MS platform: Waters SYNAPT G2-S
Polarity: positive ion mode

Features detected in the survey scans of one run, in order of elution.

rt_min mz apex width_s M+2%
11.92 758.220 6.2e2 28 -
11.92 389.095 3.9e2 41 -
11.92 305.157 3.6e2 79 -
11.92 768.755 3.0e2 28 -
11.92 192.910 2.2e2 48 -
11.92 199.096 2.1e2 23 -
11.92 329.225 1.8e2 28 -
11.92 153.139 1.6e2 36 -
12.00 139.123 6.2e2 196 -
12.00 617.247 3.0e2 76 -
12.00 232.170 2.9e2 92 -
12.00 206.066 2.1e2 39 -
12.00 412.840 1.8e2 24 -
12.00 532.843 1.6e2 48 -
12.06 103.076 4.6e2 95 -
12.06 650.845 4.4e2 95 -
12.06 391.158 3.4e2 103 -
12.06 166.951 3.0e2 112 -
12.06 257.099 2.9e2 51 -
12.06 341.270 2.6e2 31 -
12.06 393.300 2.2e2 20 -
12.06 349.182 2.0e2 48 -
12.13 138.103 1.3e3 219 -
12.13 152.118 7.4e2 140 -
12.13 285.131 4.0e2 143 -
12.13 221.163 3.4e2 116 -
12.13 104.071 3.4e2 44 -
12.13 262.181 3.2e2 48 -
12.13 120.081 2.4e2 28 -
12.13 782.735 2.4e2 67 -
12.13 705.132 2.2e2 56 -
12.13 153.066 1.9e2 48 -
12.19 315.178 7.7e2 260 -
12.19 337.104 5.3e2 80 -
12.19 639.260 3.1e2 71 -
12.19 632.115 2.3e2 56 -
12.19 846.700 2.2e2 33 -
12.19 149.090 2.2e2 28 -
12.19 362.152 2.1e2 28 -
12.19 536.158 2.1e2 48 -
12.19 437.205 2.1e2 33 -
12.19 113.071 2.1e2 64 -
12.19 772.705 1.9e2 44 -
12.19 239.150 1.9e2 33 -
12.27 465.169 7.0e2 28 -
12.27 610.186 5.1e2 76 -
12.27 332.328 4.5e2 24 -
12.27 133.076 3.9e2 207 -
12.27 480.832 3.9e2 99 -
12.27 155.155 3.8e2 140 -
12.27 152.082 3.6e2 91 -
12.27 167.116 3.2e2 41 -
12.27 286.949 3.2e2 67 -
12.27 156.082 3.0e2 35 -
12.27 182.190 3.0e2 71 -
12.27 454.830 2.3e2 59 -
12.33 421.146 8.4e2 207 -
12.33 354.285 7.6e2 100 -
12.33 494.810 5.6e2 97 -
12.33 719.520 3.0e2 41 -
12.33 606.778 3.0e2 33 -
12.33 259.078 2.3e2 59 -
12.33 653.286 2.0e2 23 -
12.33 817.667 1.9e2 36 -
12.38 175.098 4.0e2 97 -
12.38 121.041 3.3e2 20 -
12.38 347.127 3.0e2 36 -
12.38 572.834 2.7e2 41 -
12.38 373.220 2.4e2 23 -
12.38 171.064 2.2e2 51 -
12.46 761.563 7.4e2 24 -
12.46 148.112 6.5e2 76 -
12.46 180.113 4.5e2 76 -
12.46 165.102 3.9e2 72 -
12.46 174.083 3.2e2 51 -
12.46 172.112 2.7e2 28 -
12.46 177.102 2.2e2 20 -
12.46 130.159 2.0e2 44 -
12.52 243.120 8.6e2 244 -
12.52 761.572 6.3e2 20 -
12.52 151.123 5.4e2 220 -
12.52 147.092 5.1e2 128 -
12.52 231.099 3.4e2 72 -
12.52 313.162 3.4e2 35 -
12.52 401.140 3.1e2 64 -
12.52 138.055 3.0e2 52 -
12.52 554.767 2.8e2 33 -
12.52 489.192 2.8e2 44 -
12.52 202.133 2.8e2 31 -
12.52 149.023 2.7e2 28 -
12.52 217.145 1.9e2 31 -
12.52 191.028 1.8e2 40 -
12.60 341.267 5.4e2 68 -
12.60 468.806 4.9e2 112 -
12.60 329.230 3.5e2 59 -
12.60 190.109 3.5e2 48 -
12.60 684.795 3.3e2 52 -
12.60 386.843 2.7e2 56 -
12.60 609.260 2.7e2 67 -
12.60 393.297 2.5e2 28 -
